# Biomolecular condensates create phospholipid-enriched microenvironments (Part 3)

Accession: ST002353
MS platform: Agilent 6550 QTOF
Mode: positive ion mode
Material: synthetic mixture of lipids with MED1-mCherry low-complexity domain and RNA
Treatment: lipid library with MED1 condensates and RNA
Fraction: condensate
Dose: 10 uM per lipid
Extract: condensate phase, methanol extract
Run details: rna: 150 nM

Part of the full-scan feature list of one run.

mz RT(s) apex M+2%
143.082 854 2.1e4 -
58.064 854 1.6e4 -
343.111 854 1.0e4 -
555.318 855 1.4e4 -
331.046 857 1.0e4 -
209.190 858 1.1e4 -
235.170 859 1.6e4 -
291.266 859 1.2e4 -
263.236 862 1.3e4 -
161.096 863 1.4e4 -
323.135 871 3.0e4 -
309.206 871 1.6e4 -
371.075 876 3.4e4 -
147.113 884 2.6e4 -
362.084 890 2.7e4 -
143.082 899 1.8e4 -
261.108 905 2.3e4 -
279.160 924 1.7e4 -
238.116 938 2.9e4 -
131.081 945 2.9e4 -
119.082 949 3.1e4 -
306.130 950 3.0e4 -
629.153 1007 3.0e4 -
185.164 1010 1.2e4 -
173.091 1011 8.1e3 -
227.159 1017 6.6e3 -
407.073 1018 9.9e3 -
367.172 1022 6.4e3 -
411.286 1023 6.3e3 -
327.209 1024 9.3e3 -
313.195 1024 6.0e3 -
651.135 1028 2.1e4 -
309.169 1029 5.8e3 -
328.112 1030 1.5e4 -
345.117 1035 1.5e4 -
412.281 1035 1.2e4 -
299.226 1035 6.1e3 -
379.183 1038 1.3e4 -
660.082 1038 6.8e3 -
143.081 1040 4.1e3 -
348.014 1041 4.7e3 -
358.224 1041 3.6e3 -
368.255 1042 3.5e4 -
371.318 1043 4.3e3 -
987.189 1043 3.8e3 -
1009.170 1043 3.3e3 -
682.064 1046 6.7e3 -
365.996 1046 4.7e3 -
355.229 1046 2.8e3 -
747.479 1047 5.4e3 -
643.345 1047 3.8e3 -
191.107 1047 3.5e3 -
256.193 1047 2.9e3 -
704.046 1048 8.4e3 -
259.198 1048 3.9e3 -
335.330 1048 3.9e3 -
185.118 1048 3.1e3 -
359.247 1048 3.1e3 -
247.225 1049 4.1e3 -
261.221 1049 2.9e3 -
344.220 1049 2.6e3 -
643.168 1049 2.2e3 -
344.015 1050 1.0e4 -
726.028 1050 7.0e3 -
223.125 1050 4.0e3 -
273.177 1050 3.2e3 -
264.243 1050 2.8e3 -
357.310 1050 2.6e3 -
199.134 1050 2.6e3 -
298.206 1050 2.1e3 -
302.019 1051 5.9e3 -
299.256 1051 3.3e3 -
271.198 1051 3.3e3 -
278.264 1051 2.7e3 -
292.192 1051 2.7e3 -
314.240 1051 2.4e3 -
260.186 1051 2.3e3 -
111.053 1051 2.2e3 -
239.088 1051 2.1e3 -
122.096 1052 7.3e3 -
219.103 1052 3.7e3 -
328.254 1052 2.7e3 -
286.210 1052 2.4e3 -
292.920 1052 2.3e3 -
175.111 1052 2.2e3 -
324.002 1053 3.5e3 -
137.096 1053 2.2e3 -
245.189 1053 2.2e3 -
292.231 1053 2.2e3 -
356.322 1053 1.9e3 -
389.973 1054 3.3e4 -
368.994 1054 9.1e3 -
273.220 1054 3.2e3 -
215.164 1054 2.7e3 -
109.101 1054 2.6e3 -
411.359 1054 2.1e3 -
298.243 1054 1.9e3 -
227.157 1055 5.3e3 -
387.978 1055 3.0e3 -
355.223 1055 2.9e3 -
769.992 1055 2.8e3 -
397.341 1055 2.6e3 -
322.295 1055 2.6e3 -
345.238 1055 2.6e3 -
349.233 1055 2.2e3 -
179.143 1055 1.7e3 -
727.030 1056 2.6e3 -
171.101 1056 2.5e3 -
193.122 1056 2.4e3 -
241.144 1056 1.7e3 -
269.174 1057 5.9e3 -
341.304 1057 2.3e3 -
285.133 1057 2.2e3 -
250.186 1057 2.1e3 -
748.010 1058 4.6e3 -
365.251 1058 2.5e3 -
236.135 1058 1.7e3 -
313.198 1059 4.8e3 -
339.038 1059 2.7e3 -
232.155 1059 2.7e3 -
308.187 1059 1.9e3 -
331.258 1059 1.9e3 -
299.222 1060 6.0e3 -
286.237 1060 2.6e3 -
415.316 1060 2.3e3 -
179.106 1060 2.2e3 -
261.145 1061 3.8e3 -
487.303 1061 3.2e3 -
273.176 1061 3.1e3 -
275.236 1061 2.8e3 -
278.260 1061 2.6e3 -
210.157 1061 2.4e3 -
292.274 1061 2.1e3 -
357.236 1061 2.0e3 -
507.943 1062 6.3e3 -
299.255 1062 3.8e3 -
253.109 1062 2.6e3 -
401.212 1062 2.3e3 -
356.322 1062 2.3e3 -
245.186 1062 2.0e3 -
197.117 1062 1.6e3 -
185.158 1063 3.4e3 -
285.107 1063 2.2e3 -
102.055 1064 3.6e3 -
273.215 1065 3.2e3 -
364.182 1065 2.6e3 -
421.334 1065 2.5e3 -
286.207 1065 2.5e3 -
307.300 1066 6.5e3 -
359.184 1066 4.3e3 -
280.207 1066 3.1e3 -
303.227 1066 2.7e3 -
675.468 1066 2.3e3 -
133.097 1067 2.3e4 -
695.098 1067 1.6e4 -
299.226 1067 6.7e3 -
357.313 1067 2.6e3 -
239.199 1067 2.1e3 -
382.242 1067 2.1e3 -
300.254 1067 2.1e3 -
309.278 1067 2.1e3 -
305.282 1067 1.8e3 -
278.147 1068 3.9e3 -
303.269 1068 3.0e3 -
1031.153 1068 2.3e3 -
270.143 1068 2.2e3 -
275.165 1069 2.8e3 -
231.096 1069 2.6e3 -
397.267 1070 1.7e3 -
341.274 1071 4.5e3 -
313.144 1071 3.9e3 -
257.210 1071 3.3e3 -
363.321 1071 3.1e3 -
276.159 1071 2.2e3 -
292.961 1071 1.7e3 -
354.283 1072 2.5e3 -
285.133 1072 2.1e3 -
208.134 1072 2.1e3 -
372.317 1072 1.9e3 -
783.026 1073 5.1e3 -
493.039 1073 2.8e3 -
341.020 1073 2.6e3 -
155.076 1073 2.6e3 -
243.167 1073 2.0e3 -
373.306 1073 1.8e3 -
128.953 1074 7.2e3 -
273.179 1074 3.6e3 -
266.181 1074 1.8e3 -
317.243 1074 1.7e3 -
374.063 1075 5.6e3 -
184.968 1075 5.6e3 -
296.210 1075 4.7e3 -
299.256 1075 3.8e3 -
202.991 1075 2.5e3 -
270.174 1075 2.2e3 -
658.964 1075 1.7e3 -
159.001 1076 8.8e3 -
120.987 1076 7.9e3 -
148.116 1076 4.4e3 -
271.198 1076 2.9e3 -
